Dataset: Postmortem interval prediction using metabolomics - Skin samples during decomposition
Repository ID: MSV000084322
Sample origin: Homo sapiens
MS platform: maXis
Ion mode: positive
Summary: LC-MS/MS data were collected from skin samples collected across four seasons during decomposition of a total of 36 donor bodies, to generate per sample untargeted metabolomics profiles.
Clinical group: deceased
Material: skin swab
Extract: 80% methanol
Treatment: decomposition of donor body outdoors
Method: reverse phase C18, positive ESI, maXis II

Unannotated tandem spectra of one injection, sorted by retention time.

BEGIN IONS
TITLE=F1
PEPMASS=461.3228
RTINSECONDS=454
95.089 20
97.100 20
177.132 31
181.089 25
216.186 22
221.123 20
232.204 20
235.203 20
247.123 19
255.135 23
268.105 19
275.179 23
293.150 19
299.207 29
301.295 21
303.155 19
317.172 19
331.162 21
389.301 19
423.276 24
427.326 19
441.309 36
441.359 25
443.309 100
443.362 24
444.325 19
459.270 19
459.341 34
END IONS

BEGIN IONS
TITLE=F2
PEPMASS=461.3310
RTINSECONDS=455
81.074 19
87.045 20
95.072 20
139.154 29
175.114 35
177.163 39
185.119 26
189.135 23
197.135 22
201.092 27
276.296 22
303.169 33
331.200 29
359.266 23
397.306 28
399.349 40
401.320 24
415.346 46
416.320 20
423.349 25
427.355 19
441.374 23
443.287 49
443.318 100
444.331 32
445.334 30
445.360 23
445.386 22
END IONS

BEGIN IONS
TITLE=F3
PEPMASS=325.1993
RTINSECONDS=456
98.104 12
133.080 14
150.102 24
191.188 14
197.200 22
205.188 17
255.126 11
297.095 16
322.890 8
322.952 5
323.314 17
325.196 100
END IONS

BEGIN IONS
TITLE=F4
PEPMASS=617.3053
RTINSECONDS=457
87.057 26
139.081 33
161.084 30
163.105 25
180.170 32
191.028 33
192.185 28
258.996 28
259.027 34
269.132 69
270.145 25
295.083 26
299.229 39
315.066 27
315.102 100
316.093 35
328.201 25
331.094 26
334.243 27
336.974 30
337.102 37
389.137 66
561.424 29
573.405 26
614.383 32
615.332 30
615.421 52
615.454 72
END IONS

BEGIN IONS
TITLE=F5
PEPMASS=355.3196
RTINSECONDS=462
75.885 62
97.096 63
123.110 53
125.129 45
131.071 51
131.096 39
151.157 43
155.146 48
160.125 54
173.093 42
184.084 35
185.070 43
195.206 41
199.150 53
209.187 49
223.142 64
238.135 50
255.170 38
259.240 39
302.283 41
313.292 56
319.219 57
319.307 62
331.295 100
332.293 56
337.235 55
337.309 59
338.288 44
END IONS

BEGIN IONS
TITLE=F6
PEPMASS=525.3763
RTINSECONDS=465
91.057 4
109.065 5
111.077 6
157.054 5
160.999 8
177.055 6
187.139 5
194.126 4
223.136 5
243.123 4
245.131 5
247.034 6
248.167 4
263.241 5
267.138 5
283.279 6
299.246 5
375.160 4
473.484 7
479.210 4
487.454 4
492.337 4
507.343 5
522.586 4
523.231 4
523.264 4
523.360 59
525.373 100
END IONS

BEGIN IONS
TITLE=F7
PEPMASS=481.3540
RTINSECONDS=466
164.923 4
179.109 4
180.978 3
185.127 5
196.133 4
201.120 3
202.150 5
227.123 5
239.171 4
243.138 5
275.291 4
303.232 4
349.238 3
350.192 3
356.336 4
395.298 4
419.375 4
435.308 2
436.916 2
441.327 5
443.352 4
462.297 5
463.374 5
464.370 5
479.203 4
479.236 4
479.343 15
481.348 100
END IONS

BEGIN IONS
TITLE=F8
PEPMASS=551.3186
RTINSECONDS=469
95.086 5
119.085 8
135.126 8
147.107 6
184.192 6
185.122 6
199.073 7
211.061 6
213.116 6
215.088 6
232.018 8
239.236 7
247.248 6
271.256 7
279.162 5
298.272 8
337.087 6
338.100 9
451.253 7
495.195 7
495.231 7
496.207 8
531.505 6
548.911 6
549.307 6
549.355 7
549.504 7
551.318 100
END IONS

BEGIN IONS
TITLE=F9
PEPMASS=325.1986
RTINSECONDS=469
95.080 8
97.105 12
107.077 9
109.100 16
115.076 18
123.117 15
125.102 21
137.128 13
143.111 19
149.121 26
181.159 13
185.119 12
185.160 14
196.160 12
205.157 13
209.868 5
223.121 12
247.242 25
265.246 44
267.262 11
283.236 15
283.271 56
284.280 20
289.279 6
291.302 11
308.287 13
309.267 14
325.197 100
END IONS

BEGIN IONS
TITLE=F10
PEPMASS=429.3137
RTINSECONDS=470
97.100 19
125.006 17
157.110 16
161.127 22
162.127 16
165.128 14
183.111 16
198.137 27
221.157 16
233.081 17
241.072 16
275.282 17
287.196 19
343.254 15
353.265 17
355.252 15
355.287 31
356.276 15
383.322 16
391.331 18
397.283 75
398.307 31
409.319 20
411.349 18
427.305 24
427.348 36
427.373 20
429.319 100
END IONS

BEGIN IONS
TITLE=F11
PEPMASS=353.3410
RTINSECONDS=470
99.074 40
117.074 53
123.084 51
125.122 71
125.136 67
135.108 37
139.087 44
139.109 39
147.090 40
170.152 49
181.201 44
184.074 54
205.194 41
209.204 60
211.220 34
223.217 37
243.141 32
264.246 40
264.279 87
293.265 29
298.141 39
311.274 38
315.303 33
317.249 32
331.289 100
335.330 83
336.322 40
351.285 68
END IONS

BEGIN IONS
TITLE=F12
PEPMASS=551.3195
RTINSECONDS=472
129.088 12
171.109 14
177.082 9
189.164 9
225.174 12
239.131 10
261.174 11
279.146 9
279.223 9
289.164 9
295.123 10
299.921 7
313.219 9
325.202 8
348.192 11
353.274 8
421.164 25
422.249 9
449.252 8
451.267 6
477.235 19
533.381 7
535.392 9
548.335 14
549.304 10
549.350 14
549.379 23
551.326 100
END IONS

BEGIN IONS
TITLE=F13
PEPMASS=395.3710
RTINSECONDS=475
93.060 37
95.048 52
113.096 33
139.083 38
139.144 46
145.098 33
159.121 97
163.146 79
185.136 65
191.152 29
201.157 68
208.023 40
210.143 43
213.143 43
213.168 31
215.180 100
269.183 39
269.204 36
271.239 32
283.235 56
313.244 34
327.171 49
333.276 36
352.283 38
375.293 30
379.309 50
393.194 34
393.252 68
END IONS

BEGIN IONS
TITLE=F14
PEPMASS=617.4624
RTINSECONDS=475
88.047 4
111.081 4
117.090 5
173.122 5
183.200 4
188.083 4
227.096 7
242.209 4
252.233 5
279.230 4
292.199 4
298.236 4
299.228 6
317.182 5
323.116 4
335.250 4
355.202 4
359.182 4
363.197 4
383.288 4
425.224 4
429.332 6
483.363 6
535.326 5
614.436 5
615.428 12
615.471 4
617.462 100
END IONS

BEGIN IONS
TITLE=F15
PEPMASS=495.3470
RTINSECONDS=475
95.076 14
97.067 17
98.043 31
109.054 20
118.079 20
152.073 23
183.120 21
237.113 19
261.144 13
261.219 17
291.159 14
313.190 15
343.266 22
345.204 24
381.270 70
423.293 36
437.319 17
440.306 21
451.240 15
452.326 15
454.338 20
459.321 14
461.317 25
476.358 14
493.291 13
493.343 40
493.410 17
495.353 100
END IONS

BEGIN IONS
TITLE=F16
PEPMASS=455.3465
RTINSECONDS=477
95.038 14
135.922 20
137.010 17
163.104 16
165.122 15
187.135 16
190.136 17
206.089 14
215.168 16
227.186 15
229.195 14
231.146 19
253.197 22
264.255 20
299.247 14
299.267 16
369.125 16
370.279 14
395.335 15
396.336 17
427.335 15
435.329 26
436.352 24
437.294 24
437.342 44
453.286 25
453.328 41
455.343 100
END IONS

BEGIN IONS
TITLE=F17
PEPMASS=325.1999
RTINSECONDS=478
127.064 84
127.103 46
130.091 86
145.088 28
171.114 100
185.153 32
201.129 66
203.126 82
247.248 62
265.094 37
265.251 76
283.263 61
308.247 64
309.369 24
323.173 46
323.281 25
END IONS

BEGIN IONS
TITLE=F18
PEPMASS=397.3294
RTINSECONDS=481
95.085 4
95.890 2
131.084 3
149.095 2
164.088 3
174.128 2
179.781 3
196.123 2
197.144 2
199.138 3
222.218 2
239.170 2
241.100 2
253.250 2
267.218 2
275.262 2
285.223 2
288.283 2
314.268 2
315.223 2
315.308 2
367.257 3
379.326 1
382.374 3
393.979 3
395.293 2
395.340 3
397.326 100
END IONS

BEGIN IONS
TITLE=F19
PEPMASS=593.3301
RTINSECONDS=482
95.090 11
98.043 12
113.094 10
175.132 10
183.098 17
186.086 13
193.168 11
203.187 11
219.126 11
293.178 10
297.239 13
320.163 9
335.128 10
377.327 10
381.102 11
403.367 12
411.363 10
423.266 10
435.193 11
463.205 9
537.222 11
537.257 24
558.329 11
577.489 11
591.304 12
591.377 22
591.463 14
593.324 100
END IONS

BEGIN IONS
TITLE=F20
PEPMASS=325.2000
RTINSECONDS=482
140.029 6
142.954 10
210.918 18
245.156 4
296.692 6
321.257 14
323.172 16
323.247 15
325.197 100
END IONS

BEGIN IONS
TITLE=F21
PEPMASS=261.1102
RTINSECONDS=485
261.017 7
261.049 5
261.068 11
261.108 100
261.138 26
END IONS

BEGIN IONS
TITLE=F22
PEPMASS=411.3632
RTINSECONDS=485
109.088 82
111.116 39
159.118 48
173.114 63
179.011 48
192.164 59
217.145 44
219.109 54
227.171 68
231.200 65
233.188 49
251.150 54
253.188 100
254.189 49
259.245 46
267.271 52
269.186 39
283.199 55
339.181 39
368.304 40
368.354 39
377.361 39
391.316 40
393.336 49
394.329 49
395.347 63
395.391 71
409.327 85
END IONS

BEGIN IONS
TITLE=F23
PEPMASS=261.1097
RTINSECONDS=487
217.193 11
261.109 100
END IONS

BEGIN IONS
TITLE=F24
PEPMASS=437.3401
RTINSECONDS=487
121.105 9
143.075 13
173.126 10
201.132 7
229.192 9
235.161 8
237.166 9
259.203 6
273.211 6
281.160 7
297.248 6
299.258 9
303.220 11
307.228 6
353.276 6
357.316 10
365.275 11
393.352 10
395.337 9
401.248 7
419.211 6
419.277 8
419.373 7
421.331 7
423.381 9
435.319 19
435.417 7
437.342 100
END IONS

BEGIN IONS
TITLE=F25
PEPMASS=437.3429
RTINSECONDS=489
108.075 19
111.081 19
127.067 14
167.109 21
177.129 26
195.099 20
209.131 20
213.176 19
217.158 39
217.184 17
266.163 24
281.239 21
305.226 16
371.315 19
383.366 26
389.313 20
394.369 20
399.303 19
408.269 17
417.365 17
419.304 23
419.347 35
420.220 15
422.354 16
435.242 12
435.286 10
435.316 14
437.342 100
END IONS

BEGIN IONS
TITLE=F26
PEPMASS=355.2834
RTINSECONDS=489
101.908 8
113.079 23
115.079 16
127.107 32
149.105 22
151.158 18
161.097 14
184.052 19
185.082 21
222.069 19
263.240 31
270.859 8
313.298 31
315.221 17
331.311 20
332.320 42
335.311 10
339.153 25
340.292 22
353.296 22
355.278 100
END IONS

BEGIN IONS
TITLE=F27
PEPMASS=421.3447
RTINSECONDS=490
95.082 7
99.054 5
110.105 5
121.064 9
135.116 6
159.112 6
161.135 9
162.140 7
173.133 6
180.992 8
201.163 6
205.158 11
213.038 6
229.156 5
241.190 5
243.214 7
255.214 12
256.210 7
257.182 7
269.222 8
271.207 5
283.239 7
293.113 8
349.172 6
379.136 6
385.319 8
419.319 13
421.345 100
END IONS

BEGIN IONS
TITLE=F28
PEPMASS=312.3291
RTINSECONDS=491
111.126 26
149.055 22
205.074 25
241.202 25
312.327 100
END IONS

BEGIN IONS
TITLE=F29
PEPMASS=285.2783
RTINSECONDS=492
74.939 20
95.088 100
103.066 68
108.088 28
117.093 59
135.852 20
149.140 47
169.058 32
205.178 51
225.159 27
229.211 53
END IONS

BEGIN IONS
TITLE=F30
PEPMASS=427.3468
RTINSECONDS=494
109.103 6
111.119 10
125.036 11
125.062 35
135.078 6
135.114 6
143.035 7
143.070 28
157.103 6
161.131 6
163.148 6
177.163 8
189.136 7
189.156 7
213.120 5
215.180 6
217.192 7
242.183 5
264.175 5
267.269 22
325.213 5
325.261 5
407.366 9
408.351 5
409.325 7
410.354 6
425.369 26
427.353 100
END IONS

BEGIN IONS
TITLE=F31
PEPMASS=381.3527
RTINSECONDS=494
91.046 58
111.106 47
111.120 50
127.080 42
139.150 45
143.080 42
147.097 25
147.112 39
157.098 40
161.060 44
161.133 57
186.125 49
199.144 76
213.144 53
213.170 52
226.087 59
227.057 35
227.164 28
261.261 100
287.266 38
298.995 22
313.275 51
353.293 37
357.170 35
363.318 59
365.194 47
365.284 30
379.253 58
END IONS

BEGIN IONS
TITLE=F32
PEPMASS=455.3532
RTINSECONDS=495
95.046 55
113.098 11
133.140 9
147.121 28
164.155 35
167.112 26
177.152 24
191.135 37
193.047 19
198.126 26
217.157 23
229.104 23
233.148 24
289.206 16
291.215 20
297.225 32
325.282 13
353.273 22
353.303 18
357.283 18
411.330 12
413.374 22
437.293 21
437.360 10
439.261 14
453.160 14
453.335 100
453.386 33
END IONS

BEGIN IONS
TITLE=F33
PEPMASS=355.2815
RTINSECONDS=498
83.063 10
95.053 24
118.955 7
149.081 16
171.113 14
191.084 14
230.130 21
317.157 20
317.313 15
331.296 13
335.301 18
337.371 16
353.236 9
353.364 10
355.279 100
END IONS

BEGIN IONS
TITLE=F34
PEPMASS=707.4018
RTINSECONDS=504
101.064 3
115.072 3
117.095 3
184.071 9
194.108 2
277.133 3
291.214 2
310.244 2
311.187 2
337.045 3
337.108 12
338.109 3
349.737 2
365.130 6
371.310 2
450.221 2
505.284 4
577.278 3
606.335 2
651.334 12
652.333 4
704.551 3
705.336 2
705.412 2
705.459 2
705.500 3
705.552 2
707.396 100
END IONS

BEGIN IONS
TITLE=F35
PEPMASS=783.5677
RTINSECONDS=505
109.068 8
175.131 8
184.072 9
209.106 8
264.245 8
301.139 11
338.346 21
356.339 8
375.253 8
390.169 9
393.295 100
394.302 31
396.027 7
397.199 9
413.145 7
413.181 9
413.259 77
414.238 20
427.343 9
445.312 7
494.339 8
673.378 8
780.392 7
780.481 13
780.513 13
780.561 16
781.525 7
781.583 17
END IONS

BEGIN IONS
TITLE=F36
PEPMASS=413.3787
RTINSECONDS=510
111.120 54
123.105 39
159.061 45
159.127 48
161.103 44
161.128 79
162.109 41
165.130 35
177.162 56
185.146 57
197.130 34
207.126 49
215.143 74
219.196 45
225.158 42
231.179 43
245.071 37
261.188 48
269.277 51
275.264 47
293.287 41
299.243 47
354.329 38
395.342 100
396.370 100
397.356 44
411.318 73
411.367 48
END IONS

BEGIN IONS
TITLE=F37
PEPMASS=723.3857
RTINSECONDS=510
137.134 2
157.127 2
282.152 3
289.056 2
309.104 2
337.158 3
341.125 2
365.106 3
375.351 2
391.142 3
411.357 2
419.185 3
421.200 3
429.335 2
465.184 4
465.212 4
500.138 3
509.398 2
521.262 6
555.205 6
593.195 3
593.249 4
611.255 10
667.329 16
668.338 4
669.331 2
709.430 2
723.392 100
END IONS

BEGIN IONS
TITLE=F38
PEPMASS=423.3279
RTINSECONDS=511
80.060 56
105.070 60
106.067 54
109.098 60
149.069 54
161.130 48
164.147 49
175.150 56
180.992 100
187.103 64
203.174 69
205.167 69
206.181 64
213.126 51
237.045 55
245.102 56
283.162 52
292.141 56
295.215 53
311.066 51
327.223 50
327.271 67
337.028 62
353.243 50
353.286 60
405.257 62
407.361 61
421.340 61
END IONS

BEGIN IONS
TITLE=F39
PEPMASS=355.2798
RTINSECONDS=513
159.100 12
212.200 10
217.143 5
247.244 7
335.200 10
353.225 8
353.290 39
353.329 8
355.283 100
END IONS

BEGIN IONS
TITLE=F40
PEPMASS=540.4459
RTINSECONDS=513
97.056 26
110.058 28
136.121 21
138.096 100
174.103 28
191.145 15
193.125 17
213.110 22
214.141 16
219.182 26
238.109 19
263.117 19
283.234 27
287.255 23
293.214 18
293.277 20
300.287 19
313.224 25
337.090 27
349.306 19
475.416 22
481.845 16
505.400 16
519.431 16
522.458 20
523.454 23
538.401 34
538.544 23
END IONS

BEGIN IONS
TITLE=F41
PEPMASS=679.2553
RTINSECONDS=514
127.077 5
211.093 6
233.161 5
251.162 5
261.109 7
265.153 4
268.163 6
283.153 5
290.222 4
337.107 39
337.218 5
338.067 5
338.111 9
365.032 6
365.134 100
366.110 7
366.154 18
375.225 6
388.265 5
389.187 5
405.353 5
556.456 5
675.458 6
676.431 5
676.504 5
677.316 5
677.460 16
677.526 7
END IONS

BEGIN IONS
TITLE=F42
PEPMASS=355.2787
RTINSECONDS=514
179.003 100
206.852 39
211.108 47
252.769 33
337.052 22
339.345 39
353.233 64
END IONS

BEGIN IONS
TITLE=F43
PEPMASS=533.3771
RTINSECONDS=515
111.015 2
157.129 3
176.114 2
210.163 2
249.047 3
253.239 2
273.255 2
277.147 2
284.807 1
308.118 3
341.050 1
345.235 2
360.308 2
385.250 2
397.341 2
419.797 2
447.197 2
472.398 1
489.824 2
504.368 2
505.825 1
514.333 2
515.369 2
515.458 2
517.480 1
531.376 7
531.432 1
533.377 100
END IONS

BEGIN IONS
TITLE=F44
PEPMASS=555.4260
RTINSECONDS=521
107.087 14
114.059 7
126.092 7
133.065 7
134.097 6
137.144 7
149.133 5
183.103 7
212.144 5
227.126 6
234.229 7
260.241 4
277.185 5
279.228 5
286.145 6
298.253 9
333.207 5
367.314 5
413.319 9
486.353 5
496.042 7
536.495 7
552.453 7
552.494 7
553.341 6
553.393 10
553.427 14
555.425 100
END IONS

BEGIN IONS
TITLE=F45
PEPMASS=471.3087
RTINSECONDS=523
95.086 4
111.121 4
138.079 5
139.134 5
193.198 4
215.097 2
227.133 4
233.204 3
283.147 4
295.243 6
295.277 4
337.098 2
351.296 3
395.257 3
417.400 3
422.406 3
427.351 2
431.283 3
432.395 2
435.442 4
437.316 4
439.360 3
448.315 3
453.365 4
468.007 3
469.311 3
469.394 10
471.303 100
END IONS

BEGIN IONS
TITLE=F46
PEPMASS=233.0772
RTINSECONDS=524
105.066 13
233.073 100
END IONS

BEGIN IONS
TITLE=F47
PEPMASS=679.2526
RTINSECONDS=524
101.093 7
163.071 9
185.149 7
201.115 6
222.163 7
233.233 6
266.155 8
273.212 7
277.208 6
291.225 14
323.085 7
337.106 79
338.103 20
339.076 6
359.178 6
365.133 100
366.121 14
366.141 14
375.215 8
375.326 6
407.180 9
427.166 6
527.449 7
664.426 6
676.501 8
677.289 6
677.411 9
677.480 14
END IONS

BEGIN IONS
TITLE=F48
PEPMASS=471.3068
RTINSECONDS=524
116.085 77
119.040 98
123.114 71
125.059 93
133.106 75
175.152 68
180.994 93
258.240 68
281.249 75
369.357 84
415.406 100
426.101 32
429.312 46
431.384 80
451.406 79
454.338 55
462.672 32
468.378 93
468.450 55
469.387 62
469.432 66
END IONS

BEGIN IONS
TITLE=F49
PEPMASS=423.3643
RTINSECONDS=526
103.066 34
109.100 22
114.088 18
121.106 19
137.128 48
153.000 38
163.095 19
175.148 25
180.978 21
181.992 21
183.119 19
184.067 18
187.152 18
199.132 18
209.095 20
215.179 19
217.146 20
217.175 31
218.187 24
238.051 23
279.169 19
297.210 20
363.213 21
365.327 20
367.178 25
421.294 31
421.352 23
423.367 100
END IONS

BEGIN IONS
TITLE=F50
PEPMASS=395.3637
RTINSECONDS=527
95.049 28
95.087 32
109.047 31
114.123 27
121.079 22
134.103 28
139.107 26
139.140 28
145.097 31
147.114 23
148.118 34
157.107 23
161.130 26
166.156 29
185.154 24
199.146 26
227.174 32
241.222 30
253.142 29
262.230 23
268.146 27
329.323 30
333.283 28
349.189 28
377.361 30
393.284 33
393.330 48
395.366 100
END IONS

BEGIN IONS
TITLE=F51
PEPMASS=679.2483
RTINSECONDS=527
109.068 5
117.084 4
132.082 5
175.105 5
177.170 4
243.176 4
259.156 5
277.133 4
281.284 4
307.159 5
317.167 4
323.229 4
337.105 47
338.104 18
339.107 3
363.662 3
365.135 100
366.139 24
379.206 4
423.181 3
423.357 5
495.273 5
564.330 5
572.995 4
663.439 4
664.422 3
664.501 4
677.521 10
END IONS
